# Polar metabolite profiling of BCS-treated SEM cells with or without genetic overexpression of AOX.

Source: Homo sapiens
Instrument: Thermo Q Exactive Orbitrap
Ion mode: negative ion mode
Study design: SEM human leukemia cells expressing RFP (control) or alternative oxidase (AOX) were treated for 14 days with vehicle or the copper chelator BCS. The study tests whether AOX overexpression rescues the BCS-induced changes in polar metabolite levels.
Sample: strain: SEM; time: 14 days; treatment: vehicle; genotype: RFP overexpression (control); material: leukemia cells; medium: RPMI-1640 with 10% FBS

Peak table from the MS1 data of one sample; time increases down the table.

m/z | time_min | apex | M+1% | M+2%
137.024 | 7.41 | 9.6e4 | - | -
135.945 | 7.41 | 9.4e4 | - | -
477.068 | 7.41 | 8.2e4 | - | -
219.014 | 7.41 | 8.1e4 | - | -
275.013 | 7.44 | 1.4e6 | 12 | -
362.993 | 7.44 | 1.3e6 | 16 | -
260.992 | 7.44 | 9.8e5 | 13 | 10
274.000 | 7.44 | 8.2e5 | - | -
276.987 | 7.44 | 7.0e5 | - | -
273.976 | 7.44 | 6.6e5 | - | -
275.979 | 7.44 | 6.5e5 | - | -
303.974 | 7.44 | 6.1e5 | - | -
112.988 | 7.44 | 5.8e5 | - | -
228.012 | 7.44 | 5.4e5 | - | -
426.937 | 7.44 | 4.4e5 | 21 | -
332.062 | 7.44 | 3.5e5 | - | -
261.980 | 7.44 | 3.3e5 | - | -
232.974 | 7.44 | 3.2e5 | - | -
321.985 | 7.44 | 3.1e5 | - | -
277.995 | 7.44 | 2.4e5 | - | -
233.981 | 7.44 | 2.1e5 | - | -
245.015 | 7.44 | 1.7e5 | - | -
242.982 | 7.44 | 1.7e5 | - | -
152.985 | 7.44 | 1.5e5 | - | -
245.981 | 7.44 | 1.5e5 | - | -
584.976 | 7.44 | 1.2e5 | - | -
159.030 | 7.44 | 9.2e4 | - | -
249.149 | 7.44 | 9.2e4 | - | -
134.046 | 7.44 | 8.5e4 | - | -
201.981 | 7.44 | 8.2e4 | - | -
398.960 | 7.46 | 2.7e5 | - | -
395.169 | 7.46 | 2.3e5 | - | -
625.951 | 7.46 | 2.1e5 | 32 | -
351.978 | 7.46 | 1.4e5 | - | -
382.982 | 7.46 | 8.2e4 | - | -
111.009 | 7.46 | 1.2e6 | 8 | -
171.030 | 7.46 | 7.5e5 | 11 | -
124.022 | 7.46 | 4.1e5 | - | -
220.179 | 7.46 | 3.6e5 | - | -
127.999 | 7.46 | 3.0e5 | - | -
479.084 | 7.46 | 2.8e5 | - | -
476.085 | 7.46 | 2.2e5 | - | -
460.078 | 7.46 | 2.1e5 | - | -
462.077 | 7.46 | 2.0e5 | - | -
355.052 | 7.46 | 1.7e5 | - | -
303.035 | 7.46 | 1.6e5 | - | -
131.035 | 7.46 | 1.5e5 | - | -
487.093 | 7.46 | 1.5e5 | - | -
135.971 | 7.46 | 1.1e5 | - | -
144.111 | 7.46 | 9.1e4 | - | -
118.014 | 7.46 | 9.0e4 | - | -
323.043 | 7.46 | 8.9e4 | - | -
375.074 | 7.48 | 7.9e4 | - | -
287.058 | 7.48 | 7.4e4 | - | -
453.088 | 7.49 | 1.5e5 | - | -
98.025 | 7.49 | 1.4e5 | - | -
356.998 | 7.49 | 1.3e5 | - | -
213.186 | 7.49 | 1.1e5 | - | -
219.032 | 7.49 | 8.9e4 | - | -
143.035 | 7.49 | 7.2e4 | - | -
269.212 | 7.49 | 7.0e4 | - | -
99.009 | 7.51 | 1.2e6 | - | -
123.015 | 7.51 | 7.8e5 | - | -
297.047 | 7.51 | 4.3e5 | - | -
187.097 | 7.51 | 4.2e5 | - | -
305.032 | 7.51 | 2.7e5 | 17 | -
237.124 | 7.51 | 1.7e5 | 5 | -
169.000 | 7.51 | 1.3e5 | - | -
424.054 | 7.51 | 1.3e5 | - | -
116.035 | 7.51 | 1.0e5 | - | -
231.982 | 7.51 | 8.2e4 | - | -
152.980 | 7.51 | 7.9e4 | - | -
260.980 | 7.51 | 7.8e4 | - | -
207.034 | 7.51 | 6.8e4 | - | -
549.986 | 7.53 | 6.8e4 | - | -
181.070 | 7.54 | 1.8e5 | - | -
169.087 | 7.54 | 1.2e5 | - | -
96.977 | 7.54 | 1.0e5 | - | -
127.076 | 7.54 | 8.5e4 | - | -
135.030 | 7.56 | 1.2e6 | - | -
87.009 | 7.56 | 1.1e6 | - | -
206.030 | 7.56 | 1.1e6 | - | -
75.009 | 7.56 | 9.4e5 | - | -
165.019 | 7.56 | 2.5e5 | - | -
189.090 | 7.56 | 2.4e5 | - | -
185.082 | 7.56 | 1.3e5 | - | -
81.046 | 7.56 | 8.5e4 | - | -
84.009 | 7.56 | 8.4e4 | - | -
100.986 | 7.56 | 8.0e4 | - | -
406.043 | 7.59 | 3.9e5 | - | -
223.028 | 7.59 | 2.3e5 | - | -
72.993 | 7.59 | 1.2e5 | - | -
146.025 | 7.59 | 7.6e4 | - | -
425.056 | 7.61 | 1.3e5 | - | -
166.054 | 7.61 | 4.2e5 | - | -
347.026 | 7.61 | 2.7e5 | - | -
127.004 | 7.61 | 2.5e5 | - | -
162.041 | 7.61 | 2.0e5 | - | -
129.056 | 7.61 | 2.0e5 | - | -
405.048 | 7.61 | 1.5e5 | - | -
145.051 | 7.61 | 1.4e5 | - | -
291.008 | 7.61 | 1.4e5 | - | -
86.025 | 7.61 | 1.2e5 | - | -
170.994 | 7.61 | 1.2e5 | - | -
423.039 | 7.61 | 1.0e5 | - | -
100.012 | 7.61 | 7.9e4 | - | -
166.044 | 7.61 | 7.8e4 | - | -
257.030 | 7.61 | 7.4e4 | - | -
96.009 | 7.61 | 7.0e4 | - | -
172.958 | 7.64 | 8.8e4 | - | -
138.986 | 7.66 | 1.7e6 | - | -
229.986 | 7.66 | 1.0e6 | - | -
350.976 | 7.66 | 4.4e5 | - | -
586.992 | 7.66 | 4.3e5 | 22 | -
276.987 | 7.66 | 3.4e5 | - | -
426.937 | 7.66 | 2.9e5 | - | -
274.000 | 7.66 | 2.7e5 | - | -
275.979 | 7.66 | 2.4e5 | - | -
416.946 | 7.66 | 2.1e5 | - | -
303.974 | 7.66 | 2.1e5 | - | -
228.012 | 7.66 | 1.3e5 | - | -
149.045 | 7.66 | 1.2e5 | - | -
197.996 | 7.66 | 1.1e5 | - | -
120.999 | 7.66 | 1.0e5 | - | -
608.975 | 7.66 | 9.3e4 | - | -
277.994 | 7.66 | 8.7e4 | - | -
129.030 | 7.66 | 8.4e4 | - | -
157.051 | 7.66 | 7.8e4 | - | -
93.019 | 7.66 | 7.8e4 | - | -
785.157 | 7.66 | 7.7e4 | - | -
168.984 | 7.66 | 7.6e4 | - | -
93.001 | 7.66 | 7.1e4 | - | -
157.123 | 7.69 | 1.1e6 | - | -
330.047 | 7.69 | 1.7e5 | - | -
784.154 | 7.69 | 1.5e5 | - | -
173.082 | 7.69 | 9.1e4 | - | -
261.149 | 7.69 | 8.0e4 | - | -
364.991 | 7.71 | 1.6e6 | - | -
260.992 | 7.71 | 4.2e5 | - | -
395.020 | 7.71 | 2.8e5 | - | -
625.951 | 7.71 | 2.5e5 | - | -
584.976 | 7.71 | 1.6e5 | - | -
161.036 | 7.71 | 9.9e4 | - | -
161.045 | 7.71 | 8.5e4 | - | -
402.060 | 7.71 | 8.1e4 | - | -
136.033 | 7.71 | 7.4e4 | - | -
401.057 | 7.74 | 5.2e5 | - | -
74.991 | 7.74 | 2.0e5 | - | -
191.039 | 7.74 | 1.8e5 | - | -
254.015 | 7.74 | 1.5e5 | - | -
193.072 | 7.74 | 1.4e5 | - | -
197.977 | 7.74 | 1.2e5 | - | -
390.982 | 7.74 | 1.1e5 | - | -
313.003 | 7.74 | 7.1e4 | - | -
398.057 | 7.74 | 6.9e4 | - | -
372.971 | 7.76 | 1.9e5 | 8 | -
142.014 | 7.77 | 6.7e4 | - | -
110.025 | 7.79 | 2.9e5 | - | -
76.970 | 7.79 | 2.7e5 | - | -
422.003 | 7.79 | 1.3e5 | - | -
505.064 | 7.79 | 8.8e4 | - | -
133.014 | 7.79 | 7.0e4 | - | -
78.919 | 7.82 | 1.5e5 | - | -
366.996 | 7.82 | 1.3e5 | - | -
210.034 | 7.82 | 1.1e5 | - | -
166.040 | 7.82 | 1.0e5 | - | -
149.009 | 7.82 | 8.5e4 | - | -
189.052 | 7.82 | 7.3e4 | - | -
563.949 | 7.82 | 6.9e4 | - | -
404.044 | 7.84 | 9.7e4 | - | -
270.945 | 7.84 | 1.5e6 | 6 | 95
87.009 | 7.84 | 1.1e6 | - | -
382.063 | 7.84 | 2.9e5 | - | -
323.062 | 7.84 | 2.8e5 | - | -
408.046 | 7.84 | 2.5e5 | - | -
379.069 | 7.84 | 2.3e5 | - | -
403.061 | 7.84 | 1.9e5 | - | -
364.052 | 7.84 | 1.6e5 | - | -
80.917 | 7.84 | 1.6e5 | - | -
163.061 | 7.84 | 1.3e5 | - | -
243.051 | 7.84 | 1.2e5 | - | -
92.021 | 7.84 | 1.1e5 | - | -
235.170 | 7.84 | 1.0e5 | - | -
143.071 | 7.87 | 1.6e5 | - | -
113.024 | 7.87 | 1.1e5 | - | -
397.079 | 7.87 | 9.4e4 | - | -
343.028 | 7.87 | 7.3e4 | - | -
325.184 | 7.89 | 4.1e5 | 17 | -
311.169 | 7.89 | 4.0e5 | 19 | -
339.200 | 7.89 | 1.8e5 | - | -
297.153 | 7.89 | 1.3e5 | - | -
394.910 | 7.89 | 1.1e5 | - | -
395.019 | 7.89 | 1.0e5 | - | -
265.148 | 7.89 | 7.3e4 | - | -
365.993 | 7.89 | 1.0e6 | - | -
260.993 | 7.89 | 9.4e5 | - | -
80.965 | 7.89 | 8.4e5 | - | -
115.076 | 7.89 | 7.8e5 | - | -
171.139 | 7.89 | 4.5e5 | - | -
416.946 | 7.89 | 3.8e5 | - | -
625.952 | 7.89 | 3.6e5 | - | -
101.061 | 7.89 | 2.9e5 | - | -
228.012 | 7.89 | 2.4e5 | - | -
398.957 | 7.89 | 2.4e5 | - | -
93.034 | 7.89 | 2.4e5 | - | -
73.029 | 7.89 | 2.4e5 | - | -
151.040 | 7.89 | 2.1e5 | - | -
170.008 | 7.89 | 1.9e5 | - | -
281.248 | 7.89 | 1.8e5 | - | -
88.988 | 7.89 | 1.6e5 | - | -
168.008 | 7.89 | 1.6e5 | - | -
118.041 | 7.89 | 1.6e5 | - | -
185.155 | 7.89 | 1.6e5 | - | -
201.040 | 7.89 | 1.5e5 | - | -
116.983 | 7.89 | 1.5e5 | - | -
185.112 | 7.89 | 1.4e5 | - | -
325.998 | 7.89 | 1.4e5 | - | -
578.931 | 7.89 | 1.4e5 | 21 | 12
297.883 | 7.89 | 1.3e5 | - | -
298.047 | 7.89 | 1.3e5 | - | -
371.066 | 7.89 | 1.2e5 | - | -
248.080 | 7.89 | 1.1e5 | - | -
295.885 | 7.89 | 1.1e5 | - | -
127.040 | 7.89 | 1.0e5 | - | -
372.066 | 7.89 | 1.0e5 | - | -
407.027 | 7.89 | 1.0e5 | - | -
321.000 | 7.89 | 9.5e4 | - | -
311.296 | 7.89 | 9.5e4 | - | -
294.179 | 7.89 | 9.5e4 | - | -
419.988 | 7.89 | 9.4e4 | - | -
207.014 | 7.89 | 8.9e4 | - | -
322.004 | 7.89 | 8.4e4 | - | -
153.990 | 7.89 | 8.2e4 | - | -
291.160 | 7.89 | 8.0e4 | - | -
131.071 | 7.89 | 7.9e4 | - | -
276.987 | 7.92 | 7.4e5 | - | -
350.975 | 7.92 | 7.1e5 | - | -
275.979 | 7.92 | 7.0e5 | - | -
426.937 | 7.92 | 5.6e5 | - | -
122.991 | 7.92 | 4.7e5 | - | -
110.991 | 7.92 | 4.1e5 | - | -
274.000 | 7.92 | 3.8e5 | - | -
586.992 | 7.92 | 3.7e5 | - | -
275.013 | 7.92 | 3.6e5 | 16 | -
362.993 | 7.92 | 3.1e5 | 16 | -
366.986 | 7.92 | 2.4e5 | 22 | -
584.976 | 7.92 | 1.8e5 | - | -
277.943 | 7.92 | 7.1e4 | - | -
179.056 | 7.94 | 1.6e5 | - | -
135.971 | 7.94 | 1.1e5 | - | -
144.030 | 7.94 | 8.6e4 | - | -
169.000 | 7.94 | 8.6e4 | - | -
337.022 | 7.94 | 8.0e4 | - | -
166.040 | 7.94 | 7.4e4 | - | -
364.991 | 7.97 | 1.6e6 | - | -
112.988 | 7.97 | 7.0e5 | - | -
381.031 | 7.97 | 2.6e5 | - | -
426.070 | 7.97 | 2.4e5 | - | -
341.975 | 7.97 | 2.3e5 | - | -
427.053 | 7.97 | 2.3e5 | - | -
95.980 | 7.97 | 1.7e5 | - | -
407.063 | 7.97 | 1.5e5 | - | -
131.018 | 7.97 | 1.4e5 | - | -
86.025 | 7.97 | 9.5e4 | - | -
134.046 | 7.97 | 7.7e4 | - | -
93.001 | 7.97 | 7.1e4 | - | -
146.025 | 7.97 | 7.0e4 | - | -
189.052 | 7.97 | 6.8e4 | - | -
351.074 | 7.99 | 2.0e5 | - | -
419.068 | 7.99 | 1.2e5 | - | -
158.127 | 7.99 | 1.0e5 | - | -
114.019 | 7.99 | 9.2e4 | - | -
213.186 | 7.99 | 7.6e4 | - | -
247.994 | 8.02 | 1.6e5 | - | -
178.992 | 8.02 | 1.3e5 | - | -
84.009 | 8.02 | 7.7e4 | - | -
380.064 | 8.04 | 5.1e5 | - | -
111.020 | 8.04 | 2.3e5 | - | -
379.032 | 8.04 | 1.3e5 | - | -
96.977 | 8.04 | 1.2e5 | - | -
153.067 | 8.04 | 8.2e4 | - | -
288.055 | 8.04 | 8.1e4 | - | -
257.981 | 8.07 | 1.0e6 | - | -
160.991 | 8.07 | 8.5e5 | - | -
287.052 | 8.07 | 7.9e5 | - | -
353.008 | 8.07 | 2.4e5 | 13 | -
259.984 | 8.07 | 1.8e5 | - | -
477.069 | 8.07 | 1.3e5 | - | -
361.057 | 8.07 | 1.2e5 | - | -
327.047 | 8.07 | 1.0e5 | - | -
127.076 | 8.07 | 7.2e4 | - | -
144.111 | 8.07 | 6.8e4 | - | -
362.040 | 8.09 | 9.1e5 | - | -
380.051 | 8.09 | 5.3e5 | - | -
378.049 | 8.09 | 4.1e5 | - | -
393.048 | 8.09 | 1.4e5 | - | -
433.080 | 8.09 | 7.9e4 | - | -
421.043 | 8.09 | 7.1e4 | - | -
197.808 | 8.10 | 4.5e5 | - | -
349.014 | 8.10 | 4.4e5 | - | -
362.053 | 8.10 | 3.5e5 | - | -
227.008 | 8.10 | 1.7e5 | - | -
377.053 | 8.10 | 1.6e5 | - | -
175.013 | 8.10 | 1.3e5 | - | -
185.987 | 8.10 | 1.1e5 | - | -
351.038 | 8.10 | 9.2e4 | - | -
395.064 | 8.10 | 8.2e4 | - | -
366.056 | 8.10 | 8.1e4 | - | -
118.014 | 8.10 | 7.5e4 | - | -
185.118 | 8.10 | 7.0e4 | - | -
131.023 | 8.10 | 7.0e4 | - | -
291.053 | 8.12 | 2.9e5 | - | -
345.027 | 8.12 | 2.4e5 | - | -
257.981 | 8.12 | 1.4e6 | 12 | 13
306.985 | 8.12 | 1.3e6 | 11 | 13
364.991 | 8.12 | 6.0e5 | - | -
365.054 | 8.12 | 5.4e5 | - | -
195.811 | 8.12 | 3.2e5 | - | -
382.051 | 8.12 | 3.1e5 | - | -
305.023 | 8.12 | 2.6e5 | - | -
199.805 | 8.12 | 1.9e5 | - | -
357.056 | 8.12 | 1.8e5 | - | -
350.975 | 8.12 | 1.7e5 | - | -
220.983 | 8.12 | 1.6e5 | - | -
162.968 | 8.12 | 1.1e5 | - | -
185.082 | 8.12 | 1.1e5 | - | -
88.040 | 8.12 | 1.0e5 | - | -
169.087 | 8.12 | 8.8e4 | - | -
359.048 | 8.12 | 8.7e4 | - | -
350.017 | 8.12 | 8.0e4 | - | -
366.074 | 8.12 | 7.7e4 | - | -
319.048 | 8.12 | 7.2e4 | - | -
130.998 | 8.12 | 6.7e4 | - | -
376.050 | 8.14 | 1.3e5 | - | -
87.009 | 8.15 | 9.6e5 | - | -
167.021 | 8.15 | 5.0e5 | - | -
71.014 | 8.15 | 4.3e5 | - | -
163.016 | 8.15 | 3.0e5 | - | -
163.030 | 8.15 | 3.0e5 | - | -
367.069 | 8.15 | 2.5e5 | - | -
266.998 | 8.15 | 2.3e5 | - | -
257.041 | 8.15 | 2.0e5 | - | -
315.033 | 8.15 | 1.5e5 | - | -
377.034 | 8.15 | 1.4e5 | - | -
364.057 | 8.15 | 1.4e5 | - | -
365.013 | 8.15 | 1.3e5 | - | -
331.053 | 8.15 | 8.0e4 | - | -
421.073 | 8.17 | 1.2e5 | - | -
257.981 | 8.17 | 9.6e5 | - | -
356.055 | 8.17 | 7.4e5 | - | -
163.018 | 8.17 | 5.6e5 | - | -
195.051 | 8.17 | 4.8e5 | - | -
307.989 | 8.17 | 2.2e5 | - | -
353.036 | 8.17 | 2.2e5 | - | -
201.052 | 8.17 | 2.1e5 | - | -
189.021 | 8.17 | 1.5e5 | - | -
394.008 | 8.17 | 1.5e5 | - | -
350.042 | 8.17 | 9.8e4 | - | -
290.056 | 8.17 | 9.6e4 | - | -
222.981 | 8.17 | 8.9e4 | - | -
397.008 | 8.17 | 7.7e4 | - | -
382.964 | 8.17 | 6.9e4 | - | -
349.039 | 8.20 | 6.2e5 | - | -
213.981 | 8.20 | 5.9e5 | - | -
211.001 | 8.20 | 5.1e5 | - | -
380.986 | 8.20 | 4.5e5 | - | -
329.073 | 8.20 | 4.2e5 | - | -
373.062 | 8.20 | 2.9e5 | 21 | -
173.082 | 8.20 | 1.9e5 | - | -
134.987 | 8.20 | 1.5e5 | - | -
395.044 | 8.20 | 1.5e5 | - | -
105.008 | 8.20 | 1.4e5 | - | -
329.062 | 8.20 | 1.2e5 | - | -
446.990 | 8.20 | 1.1e5 | - | -
132.868 | 8.20 | 9.5e4 | - | -
293.068 | 8.20 | 9.1e4 | - | -
382.982 | 8.20 | 8.2e4 | - | -
145.003 | 8.20 | 7.7e4 | - | -
164.038 | 8.20 | 6.9e4 | - | -
369.013 | 8.22 | 3.7e5 | - | -
336.062 | 8.22 | 1.5e6 | - | -
308.067 | 8.22 | 1.4e6 | - | -
104.007 | 8.22 | 6.0e5 | - | -
339.074 | 8.22 | 5.8e5 | 14 | -
263.058 | 8.22 | 5.1e5 | - | -
341.018 | 8.22 | 3.9e5 | 11 | -
299.062 | 8.22 | 3.2e5 | - | -
383.064 | 8.22 | 2.1e5 | - | -
262.062 | 8.22 | 1.3e5 | - | -
277.056 | 8.22 | 1.2e5 | - | -
349.058 | 8.22 | 1.2e5 | - | -
113.024 | 8.22 | 1.0e5 | - | -
351.055 | 8.22 | 1.0e5 | - | -
418.995 | 8.22 | 9.0e4 | - | -
381.988 | 8.22 | 8.9e4 | - | -
247.026 | 8.22 | 8.6e4 | - | -
431.057 | 8.22 | 7.6e4 | - | -
249.041 | 8.22 | 6.7e4 | - | -
279.021 | 8.24 | 1.1e5 | - | -
279.085 | 8.24 | 9.3e4 | - | -
